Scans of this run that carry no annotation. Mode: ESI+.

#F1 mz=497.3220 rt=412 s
HIGH (>40%): 497.3209
MID (10-40%): 165.0929	363.2327	365.1877
LOW (<10%): 192.1077	243.9392	297.1710	351.1765	495.3073	495.3535

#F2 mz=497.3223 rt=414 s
HIGH (>40%): 497.3211
MID (10-40%): 151.1101	163.0803	220.9361	226.9423	294.0060	341.2358	380.1595	483.3426	495.3084

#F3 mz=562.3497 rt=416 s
HIGH (>40%): 526.3405	562.3456
MID (10-40%): 131.0710	146.0578	201.1050	335.1235	335.1893	336.1255	526.8425	527.3414

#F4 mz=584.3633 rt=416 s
HIGH (>40%): 548.3543	584.3617
MID (10-40%): 189.1215	201.1022	214.0475	548.8494	549.3549
LOW (<10%): 152.0548	177.1302	313.8798

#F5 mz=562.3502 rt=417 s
HIGH (>40%): 526.8419	562.3475
MID (10-40%): 146.0631	157.0827	161.1355	265.1437	429.3037	526.3373	527.3271	533.3434

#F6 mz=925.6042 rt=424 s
HIGH (>40%): 301.1390	925.6052
MID (10-40%): 302.1452
LOW (<10%): 307.0984	323.0684	473.3461	608.7260	644.0142	922.0130	923.0104

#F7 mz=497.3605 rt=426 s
HIGH (>40%): 98.9836	124.0368	449.2553	495.3067	497.3623
MID (10-40%): 155.0096	259.0164	358.2307	367.7964	431.2417

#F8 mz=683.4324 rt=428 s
HIGH (>40%): 683.4340
LOW (<10%): 175.1490	187.0659	205.1425	278.2102	319.2238	355.1703	491.3009	664.8837	681.4476

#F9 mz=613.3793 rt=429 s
HIGH (>40%): 577.3694	577.8776	578.3718	613.3827
MID (10-40%): 136.0766	335.1301	340.2786	439.2130	578.8866	611.3647

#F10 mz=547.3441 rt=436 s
HIGH (>40%): 547.3439
LOW (<10%): 133.1060	233.1734	317.1581	375.2081	392.9991	411.1916	511.3381	518.3457	518.8511

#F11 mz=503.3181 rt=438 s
HIGH (>40%): 467.3055	467.8098	503.3188
MID (10-40%): 181.0891	201.0946	202.1071	339.1061	368.9944	393.1805	468.3086

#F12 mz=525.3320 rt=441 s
HIGH (>40%): 525.3319
MID (10-40%): 447.2716	455.3256	481.3576	482.3703	496.3282	496.8260
LOW (<10%): 246.1550	438.1948	483.3800

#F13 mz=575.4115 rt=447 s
HIGH (>40%): 575.4103
MID (10-40%): 540.3519
LOW (<10%): 140.0732	167.0699	301.1363	415.4109	540.8542	541.3567	548.3112	573.3241

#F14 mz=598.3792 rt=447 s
HIGH (>40%): 598.3779
LOW (<10%): 108.0896	240.1997	301.1379	321.2363	369.8578	397.2391	483.8880	562.3676	562.8682

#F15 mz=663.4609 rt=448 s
HIGH (>40%): 663.4664
LOW (<10%): 257.1541	355.2100	360.2823	397.2034	447.2839	449.8902	489.8316	499.1636	628.9266

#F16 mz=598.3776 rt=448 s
HIGH (>40%): 598.3766
LOW (<10%): 301.1360	321.2414	322.2666	361.1863	419.2159	459.2507	562.8632	569.3590	569.3893

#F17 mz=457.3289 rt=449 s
HIGH (>40%): 457.3257
MID (10-40%): 75.0440	107.0907	117.0704	140.0191	164.1484	165.0906	182.0830	205.1196	455.3349

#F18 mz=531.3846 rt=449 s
HIGH (>40%): 531.3839
MID (10-40%): 496.3295	496.8308
LOW (<10%): 97.9939	131.0681	201.0997	250.1508	336.1874	497.3323	498.3468

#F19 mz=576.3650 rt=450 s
HIGH (>40%): 576.3666
LOW (<10%): 108.0888	133.0969	217.1916	301.1360	301.1589	317.1534	375.1905	540.3488	547.3682

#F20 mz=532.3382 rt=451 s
HIGH (>40%): 496.3280	532.3365
MID (10-40%): 496.8294	497.3328
LOW (<10%): 181.0758	187.0224	407.6720	490.4920	496.4006	498.3292

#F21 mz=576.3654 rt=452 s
HIGH (>40%): 576.3660
LOW (<10%): 102.0556	112.9918	147.0086	219.0578	291.2397	315.2268	317.1617	377.1885	547.3629

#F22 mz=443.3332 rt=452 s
HIGH (>40%): 443.3317
MID (10-40%): 191.1040
LOW (<10%): 109.0995	115.9781	121.0993	149.0934	158.9651	165.0880	192.1050	326.2167

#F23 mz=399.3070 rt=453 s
HIGH (>40%): 399.3071
MID (10-40%): 172.1311	229.0736	389.2602
LOW (<10%): 150.0246	207.0832	277.9250	297.8911	306.8824	353.1935

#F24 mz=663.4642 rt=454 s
HIGH (>40%): 663.4623
LOW (<10%): 115.0764	145.9546	355.2461	425.2496	436.0914	470.8105	525.3195	629.3755	660.8978

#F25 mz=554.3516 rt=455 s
HIGH (>40%): 554.3524
MID (10-40%): 525.3546
LOW (<10%): 245.0988	301.1367	374.2217	447.2866	465.4299	525.8531	551.3581	552.3234

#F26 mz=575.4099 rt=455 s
HIGH (>40%): 575.4105
LOW (<10%): 95.0876	115.0765	158.9636	247.2041	339.7032	370.9999	393.1866	419.8435	473.1862

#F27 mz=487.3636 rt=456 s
HIGH (>40%): 487.3588
LOW (<10%): 113.0278	136.0859	145.0530	148.9819	175.1385	200.1337	240.9171	241.9469	366.7526

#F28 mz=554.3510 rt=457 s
HIGH (>40%): 554.3534
MID (10-40%): 525.8495
LOW (<10%): 127.1156	142.9466	178.0921	271.0843	283.1561	299.6919	331.1705	350.8699

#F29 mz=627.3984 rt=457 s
HIGH (>40%): 591.3884	624.0315	627.3995
MID (10-40%): 301.1411	541.9973	560.0227	591.8894	623.0347	624.3795	625.3879

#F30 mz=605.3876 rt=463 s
HIGH (>40%): 605.3848
LOW (<10%): 165.0856	201.0882	317.1609	323.1897	326.1989	331.2233	375.1958	569.3646	576.3810

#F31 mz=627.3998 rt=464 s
HIGH (>40%): 627.3989
LOW (<10%): 301.1400	331.2185	335.1826	477.2590	598.3891	598.8922	624.0326	625.0298	625.4006

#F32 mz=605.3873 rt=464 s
HIGH (>40%): 605.3856
LOW (<10%): 165.0909	313.2042	317.1606	323.1966	324.2056	335.2542	433.2461	576.3867	576.8801

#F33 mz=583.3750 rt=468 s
HIGH (>40%): 583.3721
MID (10-40%): 554.3727
LOW (<10%): 175.0516	257.3041	331.1719	389.2133	545.3643	554.8674	555.3745	558.0150

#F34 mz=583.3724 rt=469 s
HIGH (>40%): 583.3742
MID (10-40%): 554.3698	554.8681
LOW (<10%): 117.0575	123.1210	215.1417	307.2254	460.8604	558.0206	581.3577

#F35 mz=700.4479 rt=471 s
HIGH (>40%): 700.4462
MID (10-40%): 327.2286
LOW (<10%): 99.0813	157.1218	356.9697	373.2283	432.1938	671.9445	681.3955	697.8273

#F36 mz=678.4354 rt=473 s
HIGH (>40%): 678.4337
LOW (<10%): 137.1055	175.1309	305.2465	347.1956	351.2520	522.3090	649.4278	649.9328	676.4318

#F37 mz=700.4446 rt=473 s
HIGH (>40%): 700.4451
MID (10-40%): 327.2249
LOW (<10%): 158.9636	175.1313	328.2309	333.1472	343.2261	373.2300	671.4453	698.4161

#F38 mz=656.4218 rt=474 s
HIGH (>40%): 656.4201
LOW (<10%): 123.0470	361.1885	378.3296	477.2602	535.3029	581.0039	627.4186	627.9206	647.1901

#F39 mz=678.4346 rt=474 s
HIGH (>40%): 678.4326
LOW (<10%): 118.0987	347.1662	351.2456	352.2546	378.3277	435.2824	544.3445	649.4317	649.9250

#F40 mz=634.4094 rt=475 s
HIGH (>40%): 634.4077
LOW (<10%): 117.0915	259.1122	317.1513	337.2321	339.2155	349.9805	382.8546	603.8752	605.4084

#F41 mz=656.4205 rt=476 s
HIGH (>40%): 656.4189
LOW (<10%): 115.0764	117.0945	303.1397	361.1818	419.2231	596.3946	627.4169	627.9185	628.4302

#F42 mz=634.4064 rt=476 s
HIGH (>40%): 634.4066
LOW (<10%): 90.9788	158.9599	186.1209	337.2266	337.2320	375.1954	605.4022	605.9000	632.4421

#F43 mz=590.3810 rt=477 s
HIGH (>40%): 554.3694	590.3818
MID (10-40%): 327.1763	333.2488	411.3634	554.8715	555.3708
LOW (<10%): 201.0967	322.8668	447.2884

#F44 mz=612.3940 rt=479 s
HIGH (>40%): 612.3954
MID (10-40%): 117.0897	301.1337	583.3868	592.3916
LOW (<10%): 115.0786	117.0619	121.0988	181.0036	562.0134

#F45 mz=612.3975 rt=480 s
HIGH (>40%): 612.3936
MID (10-40%): 583.8893
LOW (<10%): 99.0813	175.1314	227.1700	301.1428	303.1941	343.2163	583.3921	584.3953

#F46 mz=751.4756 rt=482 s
HIGH (>40%): 751.4798
MID (10-40%): 157.1018
LOW (<10%): 151.0662	175.1337	209.1161	215.1446	479.3423	481.1241	629.4905	748.5297

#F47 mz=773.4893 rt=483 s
HIGH (>40%): 773.4926
MID (10-40%): 167.0417	325.2029	343.2249	389.2447	445.2516	510.3115	687.9008	744.9843	744.9927

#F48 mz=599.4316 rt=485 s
HIGH (>40%): 319.1933	337.2040
MID (10-40%): 320.1964	338.2059
LOW (<10%): 321.2242	325.2166	327.2290	337.3439	355.2108	597.8520

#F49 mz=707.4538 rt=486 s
HIGH (>40%): 707.4540
LOW (<10%): 347.1633	389.2523	609.9282	637.3906	678.4504	678.9571	692.8588	704.4354	704.4761

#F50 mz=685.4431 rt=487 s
HIGH (>40%): 685.4418
LOW (<10%): 303.1340	361.1896	389.2524	419.2264	447.2959	477.2538	656.4433	656.9312	657.4407

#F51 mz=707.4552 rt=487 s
HIGH (>40%): 707.4546
MID (10-40%): 678.4507
LOW (<10%): 95.0741	103.0360	117.0888	305.2514	325.2149	405.2034	654.1272	680.9474

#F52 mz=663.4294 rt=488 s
HIGH (>40%): 663.4275
LOW (<10%): 319.1949	325.2095	326.2096	491.2823	549.3346	634.3682	634.4278	634.9261	635.9296

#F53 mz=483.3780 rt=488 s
HIGH (>40%): 483.3801
MID (10-40%): 94.8765	203.0665	281.1592	289.1487	321.2756	481.3124	481.3616
LOW (<10%): 164.0008	280.9393

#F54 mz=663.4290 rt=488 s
HIGH (>40%): 663.4269
LOW (<10%): 117.0910	317.1562	325.2141	415.2371	433.2428	634.4275	634.9243	635.4207	660.4529

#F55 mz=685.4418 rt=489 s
HIGH (>40%): 685.4410
LOW (<10%): 118.0944	205.1084	233.1719	337.2073	402.0761	656.4373	656.9379	661.4232	683.4080

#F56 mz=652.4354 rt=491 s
HIGH (>40%): 433.2462	549.3135	608.3553
MID (10-40%): 117.0904	161.0811	221.1579	325.2107	375.2028	491.2845	650.0558

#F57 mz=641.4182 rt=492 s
HIGH (>40%): 641.4139
LOW (<10%): 117.0909	325.2082	505.2896	603.4074	606.9028	612.4108	612.9177	613.4209	613.9263

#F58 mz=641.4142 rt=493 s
HIGH (>40%): 641.4145
LOW (<10%): 178.1159	331.1730	365.1362	447.2572	503.2792	586.7244	612.4111	612.9125	613.4127

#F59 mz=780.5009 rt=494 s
HIGH (>40%): 780.5009
MID (10-40%): 117.0909	751.4915
LOW (<10%): 99.0773	115.0722	121.1032	133.0808	626.7650	751.9977	777.9739

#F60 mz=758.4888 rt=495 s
HIGH (>40%): 758.4880
LOW (<10%): 87.0460	117.0919	157.1048	313.1943	391.1890	678.7702	722.4805	728.6291	729.9876

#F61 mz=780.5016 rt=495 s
HIGH (>40%): 780.5006
LOW (<10%): 87.0441	108.0867	157.0894	177.1121	389.2506	435.2106	466.2709	725.4148	771.7653

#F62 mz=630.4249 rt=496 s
HIGH (>40%): 115.0722	117.0548	125.9661	202.1185	389.2139	447.2566	505.2971	563.3383	576.3982	621.3817

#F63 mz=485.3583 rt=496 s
HIGH (>40%): 485.3587
MID (10-40%): 483.3771
LOW (<10%): 80.0233	101.0440	103.0393	242.8755	247.9110	299.8950	374.2486	445.2894

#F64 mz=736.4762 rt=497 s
HIGH (>40%): 736.4751
LOW (<10%): 157.1175	175.1327	176.8791	195.1286	233.1763	389.2431	464.2654	707.4756	722.2108

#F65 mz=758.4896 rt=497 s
HIGH (>40%): 758.4874
LOW (<10%): 117.0901	371.2376	373.2367	695.0521	729.4808	729.9978	730.5001	755.5046	756.4623

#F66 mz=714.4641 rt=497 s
HIGH (>40%): 714.4601
LOW (<10%): 79.0659	99.0818	115.0751	175.1305	303.1376	361.1783	678.4509	683.9750	685.4553

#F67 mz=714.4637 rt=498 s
HIGH (>40%): 714.4609
LOW (<10%): 103.0376	117.0910	175.1304	265.2021	303.1408	419.2257	685.4557	685.9677	686.4601

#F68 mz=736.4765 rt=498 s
HIGH (>40%): 736.4753
LOW (<10%): 117.0887	157.1016	215.1710	347.1784	504.3072	704.4601	707.4822	733.1277	734.1693

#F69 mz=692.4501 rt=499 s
HIGH (>40%): 692.4493
LOW (<10%): 108.0866	115.0749	117.0928	157.1192	175.1362	433.2330	663.4441	663.9598	665.4326

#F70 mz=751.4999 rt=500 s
HIGH (>40%): 751.4974
LOW (<10%): 131.0773	199.1815	303.2057	332.2118	447.2970	457.8315	713.1559	747.4612	749.4966

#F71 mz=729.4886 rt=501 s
HIGH (>40%): 729.4855
LOW (<10%): 108.0867	117.0910	133.0856	306.2749	331.1582	692.4467	709.4340	721.0187	725.9576

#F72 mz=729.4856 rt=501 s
HIGH (>40%): 729.4843
LOW (<10%): 101.0602	117.0923	131.0662	175.1294	306.2797	449.2760	692.9467	725.9686	726.4578

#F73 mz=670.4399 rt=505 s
HIGH (>40%): 670.4404
LOW (<10%): 175.1282	321.1795	331.1709	343.2247	389.2502	641.4346	641.9380	667.4116	668.4017

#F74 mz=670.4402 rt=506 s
HIGH (>40%): 670.4396
LOW (<10%): 97.0672	447.2725	610.4100	641.4404	641.9352	642.4387	642.9570	651.4240	667.4112

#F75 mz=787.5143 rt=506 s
HIGH (>40%): 787.5132
LOW (<10%): 93.0177	99.0839	117.0905	133.0857	175.1300	177.1156	447.2986	449.2374	505.3000

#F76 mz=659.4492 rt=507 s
HIGH (>40%): 117.0901	175.0948	389.2163	505.3021	563.3563	621.3832	657.4512
MID (10-40%): 368.2081	447.2606	604.3725

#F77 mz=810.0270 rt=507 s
HIGH (>40%): 810.0292
MID (10-40%): 117.0935
LOW (<10%): 103.0387	175.1307	238.1814	273.2013	347.2100	377.1602	505.3286	807.5555

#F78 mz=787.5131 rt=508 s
HIGH (>40%): 787.5126
LOW (<10%): 117.0895	255.1512	389.2606	445.2751	447.2970	681.3143	752.4902	758.5022	759.0518

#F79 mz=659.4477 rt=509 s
HIGH (>40%): 144.0836	389.2190	389.2496	447.2586	468.2890	492.3194	563.3489	579.3643	619.3569	657.4056

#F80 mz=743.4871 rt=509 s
HIGH (>40%): 743.4871
LOW (<10%): 99.0818	103.0385	108.0864	115.0739	117.0948	157.1217	175.1340	714.4857	714.9890

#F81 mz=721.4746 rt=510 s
HIGH (>40%): 721.4723
LOW (<10%): 117.0926	158.1233	169.0475	175.1009	433.2399	642.3824	664.4341	692.4653	692.9833

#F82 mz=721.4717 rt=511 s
HIGH (>40%): 721.4705
LOW (<10%): 115.0765	117.0891	133.0881	175.1318	233.1711	491.2796	492.2858	692.4658	692.9701

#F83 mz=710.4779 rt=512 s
HIGH (>40%): 103.0384	117.0914	375.1973	433.2432	491.2784	665.4025
MID (10-40%): 175.1327	313.1934	389.2504	549.3214

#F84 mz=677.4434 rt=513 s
HIGH (>40%): 641.9354	677.4437
MID (10-40%): 620.0610	620.3986	635.4008	641.4341	642.4365	674.7710
LOW (<10%): 546.3875	621.6246

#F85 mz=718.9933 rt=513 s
HIGH (>40%): 108.0872	128.9533	175.1312	187.1203	233.1736	433.2419	447.2872	683.9802	692.4675	692.9725

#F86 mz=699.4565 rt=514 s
HIGH (>40%): 699.4543
LOW (<10%): 117.0905	175.1327	301.1411	487.3078	543.8665	591.6993	642.8274	670.4603	670.9534

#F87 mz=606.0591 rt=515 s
HIGH (>40%): 606.0589
MID (10-40%): 177.1144	249.1519	301.2054	313.1899	389.2518	578.3632	603.3791	603.4572
LOW (<10%): 307.3073

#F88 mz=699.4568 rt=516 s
HIGH (>40%): 699.4568
LOW (<10%): 115.0776	117.0911	389.2504	447.2619	593.3654	639.7460	670.4501	670.9567	671.4539

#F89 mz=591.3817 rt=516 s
HIGH (>40%): 591.3843
MID (10-40%): 105.8844	108.0841	133.0877	313.0421	389.1973	447.2851	467.2283	589.1294	589.3589

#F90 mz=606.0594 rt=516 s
HIGH (>40%): 606.0584
MID (10-40%): 108.0908	315.1879	433.2563	498.7905	551.7081	559.3517	584.3862	603.3956	604.3790

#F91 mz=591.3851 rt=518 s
HIGH (>40%): 591.3796
MID (10-40%): 133.0871	315.1994	389.2456	447.2691	588.6152
LOW (<10%): 177.1621	333.9640	476.2743	588.6777

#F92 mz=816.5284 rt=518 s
HIGH (>40%): 816.5302
LOW (<10%): 104.0434	117.0925	157.1223	235.1175	410.8370	565.3260	681.4003	788.0284	797.5841

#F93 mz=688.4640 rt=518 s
HIGH (>40%): 117.0522	117.0905	313.1985	389.2152	447.2554	505.2936	629.4111	679.4147	685.1035	685.4399

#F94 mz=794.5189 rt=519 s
HIGH (>40%): 794.5185
LOW (<10%): 87.0448	175.1327	347.1621	405.2098	463.2400	637.3688	766.5198	791.4986	792.5045

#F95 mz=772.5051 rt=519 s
HIGH (>40%): 772.5043
LOW (<10%): 108.0835	175.1323	233.1707	303.1440	322.2223	419.2180	447.2889	563.3716	736.4743

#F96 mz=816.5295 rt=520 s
HIGH (>40%): 816.5277
LOW (<10%): 108.0826	157.1069	173.0951	175.1362	447.2947	505.3150	784.0043	787.5172	788.0312

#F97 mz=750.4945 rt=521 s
HIGH (>40%): 750.4910
LOW (<10%): 108.0832	117.0904	175.1306	389.2452	721.9855	747.4849	747.8174	748.1461	748.4841

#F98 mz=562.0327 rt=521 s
HIGH (>40%): 562.0349
MID (10-40%): 164.9247	240.9165	241.9133	327.2271	466.3747	477.6906	505.3289	537.3173	559.3879

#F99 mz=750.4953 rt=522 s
HIGH (>40%): 750.4933
LOW (<10%): 87.0467	117.0910	447.2963	721.9945	747.4771	747.8172	748.1504	748.4902	748.8111

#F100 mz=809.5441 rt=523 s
HIGH (>40%): 809.5435
LOW (<10%): 115.0760	447.2921	449.2794	566.3737	609.3862	725.4617	806.0218	807.5626	807.6142

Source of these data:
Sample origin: Mus musculus
MS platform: maXis
Method: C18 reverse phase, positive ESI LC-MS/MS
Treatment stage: Post-treatment
Treatment: 3SL in drinking water
Time: day after treatment: d12
Material: feces
Tags: Metabolomics
